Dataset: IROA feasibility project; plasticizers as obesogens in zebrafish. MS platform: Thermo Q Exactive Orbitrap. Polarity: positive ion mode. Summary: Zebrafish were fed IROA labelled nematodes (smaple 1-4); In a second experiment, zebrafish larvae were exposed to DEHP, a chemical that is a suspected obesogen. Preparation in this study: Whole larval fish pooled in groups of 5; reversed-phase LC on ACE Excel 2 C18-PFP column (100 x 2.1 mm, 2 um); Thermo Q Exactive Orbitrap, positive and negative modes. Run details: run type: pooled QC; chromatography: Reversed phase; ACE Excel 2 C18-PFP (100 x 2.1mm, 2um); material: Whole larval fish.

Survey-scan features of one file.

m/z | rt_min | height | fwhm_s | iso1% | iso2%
346.726 | 0.70 | 5.8e5 | 2 | - | -
374.734 | 0.70 | 5.3e5 | 2 | - | -
462.643 | 0.70 | 5.1e5 | 1 | - | -
506.626 | 0.70 | 4.4e5 | 1 | - | -
450.663 | 0.70 | 4.4e5 | 1 | - | -
432.691 | 0.70 | 4.4e5 | 2 | - | -
464.641 | 0.70 | 4.4e5 | 1 | - | -
392.705 | 0.70 | 4.3e5 | 1 | - | -
430.692 | 0.70 | 3.9e5 | 2 | - | -
504.626 | 0.70 | 3.9e5 | 1 | - | -
522.597 | 0.70 | 3.8e5 | 1 | - | -
133.097 | 0.70 | 3.7e5 | 1 | - | -
402.687 | 0.70 | 3.5e5 | 1 | - | -
370.739 | 0.70 | 3.2e5 | 2 | - | -
408.679 | 0.70 | 3.2e5 | 2 | - | -
564.583 | 0.70 | 3.2e5 | 1 | - | -
444.671 | 0.70 | 3.0e5 | 1 | - | -
508.623 | 0.70 | 2.9e5 | 1 | - | -
520.602 | 0.70 | 2.9e5 | 1 | - | -
466.638 | 0.70 | 2.8e5 | 1 | - | -
580.559 | 0.70 | 2.6e5 | 1 | - | -
524.597 | 0.70 | 2.5e5 | 1 | - | -
488.652 | 0.70 | 2.5e5 | 2 | - | -
566.580 | 0.70 | 2.5e5 | 1 | - | -
376.731 | 0.70 | 2.5e5 | 1 | - | -
638.512 | 0.70 | 2.3e5 | 1 | - | -
420.657 | 0.70 | 2.3e5 | 2 | - | -
622.544 | 0.70 | 2.3e5 | 1 | - | -
434.688 | 0.70 | 2.3e5 | 2 | - | -
257.998 | 0.70 | 2.2e5 | 1 | - | -
460.645 | 0.70 | 2.1e5 | 1 | - | -
422.657 | 0.70 | 2.1e5 | 2 | - | -
624.536 | 0.70 | 2.0e5 | 1 | - | -
578.560 | 0.70 | 2.0e5 | 1 | - | -
350.720 | 0.70 | 2.0e5 | 2 | - | -
318.772 | 0.70 | 1.9e5 | 2 | - | -
582.554 | 0.70 | 1.9e5 | 1 | - | -
480.616 | 0.70 | 1.8e5 | 1 | - | -
562.584 | 0.70 | 1.8e5 | 1 | - | -
538.574 | 0.70 | 1.7e5 | 1 | - | -
492.647 | 0.70 | 1.6e5 | 2 | - | -
536.576 | 0.70 | 1.6e5 | 1 | - | -
482.611 | 0.70 | 1.5e5 | 1 | - | -
360.702 | 0.70 | 1.4e5 | 1 | - | -
620.545 | 0.70 | 1.4e5 | 1 | - | -
502.630 | 0.70 | 1.4e5 | 1 | - | -
223.946 | 0.70 | 1.3e5 | 1 | - | -
185.960 | 0.71 | 1.2e6 | 2 | - | -
157.073 | 0.71 | 6.0e5 | 1 | - | -
116.070 | 0.71 | 4.9e5 | 1 | - | -
177.024 | 0.71 | 4.3e5 | 2 | - | -
227.943 | 0.71 | 4.2e5 | 1 | - | -
285.903 | 0.71 | 4.0e5 | 1 | - | -
243.918 | 0.71 | 3.7e5 | 1 | - | -
301.876 | 0.71 | 3.0e5 | 1 | - | -
158.021 | 0.71 | 2.6e5 | 1 | - | -
112.087 | 0.71 | 2.6e5 | 1 | - | -
287.899 | 0.71 | 2.4e5 | 1 | - | -
229.941 | 0.71 | 2.2e5 | 1 | - | -
82.052 | 0.71 | 2.1e5 | 1 | - | -
343.860 | 0.71 | 2.1e5 | 1 | - | -
303.873 | 0.71 | 1.8e5 | 1 | - | -
361.832 | 0.71 | 1.6e5 | 1 | - | -
345.858 | 0.71 | 1.6e5 | 1 | - | -
359.833 | 0.71 | 1.5e5 | 1 | - | -
245.915 | 0.71 | 1.4e5 | 1 | - | -
171.981 | 0.71 | 1.3e5 | 1 | - | -
134.019 | 0.71 | 1.3e6 | 1 | - | -
318.968 | 0.71 | 1.1e6 | 1 | 8 | 68
227.113 | 0.71 | 9.3e5 | 2 | 14 | -
112.037 | 0.71 | 8.9e5 | 1 | - | -
205.117 | 0.71 | 6.4e5 | 2 | - | -
205.154 | 0.71 | 6.0e5 | 1 | - | -
163.977 | 0.71 | 5.0e5 | 2 | - | -
187.118 | 0.71 | 4.2e5 | 1 | - | -
376.928 | 0.71 | 4.2e5 | 1 | - | -
184.072 | 0.71 | 3.9e5 | 2 | - | -
378.924 | 0.71 | 3.7e5 | 1 | - | -
334.944 | 0.71 | 2.7e5 | 1 | - | -
149.993 | 0.71 | 2.7e5 | 1 | - | -
221.042 | 0.71 | 2.5e5 | 2 | - | -
494.841 | 0.71 | 2.3e5 | 1 | - | -
322.931 | 0.71 | 2.3e5 | 1 | - | -
336.940 | 0.71 | 2.0e5 | 1 | - | -
308.953 | 0.71 | 1.9e5 | 1 | - | -
394.899 | 0.71 | 1.9e5 | 1 | - | -
392.900 | 0.71 | 1.7e5 | 1 | - | -
510.816 | 0.71 | 1.7e5 | 1 | - | -
380.888 | 0.71 | 1.6e5 | 1 | - | -
364.916 | 0.71 | 1.6e5 | 1 | - | -
366.912 | 0.71 | 1.4e5 | 1 | - | -
180.003 | 0.71 | 7.0e5 | 1 | - | -
248.998 | 0.71 | 6.7e5 | 1 | - | -
264.971 | 0.71 | 4.7e5 | 1 | - | -
276.984 | 0.71 | 4.4e5 | 1 | - | -
306.956 | 0.71 | 3.5e5 | 1 | - | -
225.033 | 0.71 | 3.4e5 | 1 | - | -
221.988 | 0.71 | 3.2e5 | 1 | - | -
250.996 | 0.71 | 2.9e5 | 1 | - | -
222.987 | 0.71 | 2.6e5 | 2 | - | -
237.962 | 0.71 | 2.4e5 | 1 | - | -
176.116 | 0.71 | 2.3e5 | 2 | - | -
324.927 | 0.71 | 2.1e5 | 1 | - | -
266.969 | 0.71 | 2.0e5 | 1 | - | -
278.982 | 0.71 | 1.6e5 | 1 | - | -
408.008 | 0.71 | 1.4e5 | 1 | - | -
279.945 | 0.71 | 1.4e5 | 1 | - | -
167.021 | 0.72 | 6.9e5 | 2 | - | -
350.048 | 0.72 | 3.6e5 | 1 | - | -
338.035 | 0.72 | 2.6e5 | 1 | - | -
371.103 | 0.72 | 1.8e5 | 1 | - | -
429.062 | 0.72 | 1.6e5 | 1 | - | -
256.102 | 0.72 | 1.6e5 | 2 | - | -
316.055 | 0.72 | 3.4e5 | 1 | - | -
298.051 | 0.72 | 2.8e5 | 2 | - | -
359.090 | 0.72 | 2.7e5 | 1 | - | -
337.108 | 0.72 | 2.5e5 | 2 | - | -
174.123 | 0.72 | 1.9e5 | 2 | - | -
328.066 | 0.72 | 1.7e5 | 2 | - | -
349.121 | 0.72 | 1.7e5 | 2 | - | -
91.058 | 0.72 | 9.1e5 | 3 | 15 | -
84.044 | 0.72 | 8.5e5 | 4 | 8 | -
101.071 | 0.72 | 6.4e5 | 3 | - | -
215.069 | 0.72 | 4.6e5 | 1 | - | -
154.047 | 0.72 | 3.9e5 | 3 | - | -
224.113 | 0.72 | 2.4e5 | 2 | - | -
168.006 | 0.72 | 1.8e5 | 3 | - | -
91.052 | 0.72 | 1.4e5 | 1 | - | -
148.073 | 0.72 | 9.3e5 | 2 | - | -
144.065 | 0.72 | 8.7e5 | 2 | - | -
134.045 | 0.72 | 8.4e5 | 2 | - | -
133.068 | 0.72 | 3.3e5 | 3 | - | -
81.033 | 0.72 | 2.3e5 | 2 | - | -
165.076 | 0.72 | 2.0e5 | 2 | - | -
232.140 | 0.72 | 1.9e5 | 2 | - | -
74.060 | 0.73 | 1.2e6 | 2 | 4 | -
109.028 | 0.73 | 9.1e5 | 2 | - | -
315.127 | 0.73 | 7.9e5 | 2 | 14 | -
171.089 | 0.73 | 7.8e5 | 2 | - | -
168.065 | 0.73 | 4.4e5 | 2 | - | -
186.076 | 0.73 | 2.6e5 | 2 | - | -
96.068 | 0.73 | 2.6e5 | 2 | - | -
103.039 | 0.73 | 2.3e5 | 2 | - | -
206.124 | 0.73 | 2.1e5 | 1 | - | -
88.039 | 0.73 | 1.9e5 | 4 | - | -
109.076 | 0.73 | 1.5e5 | 2 | - | -
91.039 | 0.73 | 1.4e5 | 2 | - | -
129.055 | 0.73 | 1.4e5 | 2 | - | -
163.060 | 0.73 | 1.1e6 | 2 | 8 | -
183.086 | 0.73 | 3.9e5 | 2 | - | -
99.044 | 0.73 | 3.4e5 | 2 | - | -
290.075 | 0.73 | 2.3e5 | 2 | - | -
177.123 | 0.73 | 4.9e5 | 2 | - | -
391.101 | 0.73 | 4.1e5 | 2 | 16 | -
115.039 | 0.73 | 2.2e5 | 2 | - | -
180.086 | 0.74 | 1.2e6 | 3 | 8 | -
152.037 | 0.74 | 1.1e6 | 2 | 7 | -
174.019 | 0.74 | 8.4e5 | 2 | - | -
87.044 | 0.74 | 4.8e5 | 2 | - | -
189.993 | 0.74 | 2.8e5 | 2 | - | -
265.023 | 0.74 | 2.5e5 | 2 | - | -
123.065 | 0.74 | 2.1e5 | 3 | - | -
159.113 | 0.74 | 1.6e5 | 2 | - | -
153.076 | 0.74 | 1.6e5 | 1 | - | -
105.055 | 0.74 | 3.8e5 | 2 | - | -
173.129 | 0.74 | 3.1e5 | 2 | - | -
407.075 | 0.74 | 1.8e5 | 2 | - | -
186.053 | 0.74 | 1.8e5 | 2 | - | -
233.063 | 0.74 | 1.6e5 | 2 | - | -
468.140 | 0.74 | 5.9e5 | 1 | 20 | -
484.114 | 0.74 | 2.4e5 | 1 | - | -
467.145 | 0.74 | 1.5e5 | 1 | - | -
448.141 | 0.74 | 1.4e5 | 2 | - | -
263.086 | 0.75 | 4.2e5 | 5 | - | -
446.159 | 0.75 | 2.6e5 | 1 | 10 | -
252.106 | 0.75 | 2.4e5 | 3 | - | -
219.047 | 0.75 | 1.8e5 | 1 | - | -
157.169 | 0.75 | 1.3e6 | 2 | 10 | -
192.024 | 0.75 | 1.1e6 | 2 | 8 | -
186.016 | 0.75 | 5.3e5 | 2 | - | -
207.998 | 0.75 | 5.2e5 | 2 | - | -
372.086 | 0.75 | 2.5e5 | 1 | - | -
200.044 | 0.75 | 2.2e5 | 3 | - | -
338.050 | 0.75 | 2.1e5 | 2 | - | -
122.069 | 0.75 | 1.2e6 | 2 | - | -
177.087 | 0.75 | 1.0e6 | 2 | - | -
537.196 | 0.75 | 2.4e5 | 2 | 23 | -
227.063 | 0.75 | 2.2e5 | 2 | - | -
199.069 | 0.75 | 1.8e5 | 2 | - | -
210.967 | 0.75 | 1.5e5 | 2 | - | -
122.027 | 0.76 | 1.3e6 | 2 | - | -
154.134 | 0.76 | 3.7e5 | 2 | - | -
194.995 | 0.76 | 2.3e5 | 2 | - | -
230.060 | 0.76 | 2.1e5 | 2 | 20 | -
149.057 | 0.76 | 1.6e5 | 2 | - | -
204.009 | 0.76 | 1.3e6 | 2 | 5 | 10
140.045 | 0.76 | 3.4e5 | 1 | - | -
149.033 | 0.76 | 1.8e5 | 3 | - | -
102.066 | 0.76 | 1.5e5 | 2 | - | -
220.105 | 0.76 | 9.8e5 | 1 | 8 | -
